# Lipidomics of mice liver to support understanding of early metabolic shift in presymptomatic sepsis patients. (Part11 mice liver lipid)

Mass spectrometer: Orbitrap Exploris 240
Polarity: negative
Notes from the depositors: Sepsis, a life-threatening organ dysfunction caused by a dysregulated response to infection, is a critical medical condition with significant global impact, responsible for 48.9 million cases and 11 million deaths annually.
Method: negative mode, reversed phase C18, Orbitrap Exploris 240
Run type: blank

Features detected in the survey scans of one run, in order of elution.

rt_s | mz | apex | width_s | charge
944 | 788.777 | 3.4e4 | 7 | -
945 | 919.710 | 3.6e4 | 8 | -
946 | 219.950 | 2.7e4 | 31 | -
946 | 584.814 | 2.8e4 | 13 | -
946 | 249.905 | 2.5e4 | 24 | -
946 | 658.812 | 2.5e4 | 5 | -
947 | 848.813 | 4.6e4 | 5 | -
947 | 528.853 | 2.8e4 | 9 | -
947 | 461.116 | 2.4e4 | 7 | -
948 | 227.493 | 2.6e4 | 22 | -
948 | 360.857 | 3.9e4 | 35 | -
948 | 875.587 | 3.3e4 | 14 | -
949 | 856.767 | 3.3e4 | 16 | -
949 | 795.595 | 3.2e4 | 13 | -
949 | 696.861 | 3.1e4 | 15 | -
949 | 315.041 | 3.0e4 | 45 | -
949 | 643.849 | 2.5e4 | 24 | -
950 | 550.857 | 3.3e4 | 23 | -
950 | 303.939 | 2.7e4 | 27 | -
950 | 782.763 | 2.4e4 | 18 | -
950 | 243.947 | 3.0e4 | 25 | -
950 | 764.848 | 2.9e4 | 9 | -
951 | 646.787 | 3.4e4 | 7 | -
951 | 807.627 | 3.3e4 | 7 | -
951 | 873.611 | 3.0e4 | 13 | -
951 | 350.928 | 2.9e4 | 11 | -
952 | 231.917 | 3.5e4 | 12 | -
952 | 485.886 | 3.1e4 | 8 | -
952 | 569.846 | 2.5e4 | 9 | -
952 | 228.963 | 4.1e4 | 11 | -
952 | 765.691 | 3.3e4 | 8 | -
952 | 334.897 | 2.7e4 | 9 | -
952 | 651.875 | 2.6e4 | 4 | -
952 | 912.789 | 2.5e4 | 24 | -
953 | 796.740 | 5.0e4 | 7 | 1
953 | 870.804 | 3.0e4 | 9 | -
953 | 208.977 | 2.7e4 | 9 | -
954 | 666.842 | 5.7e4 | 36 | -
954 | 809.717 | 3.7e4 | 9 | -
954 | 546.909 | 3.0e4 | 6 | -
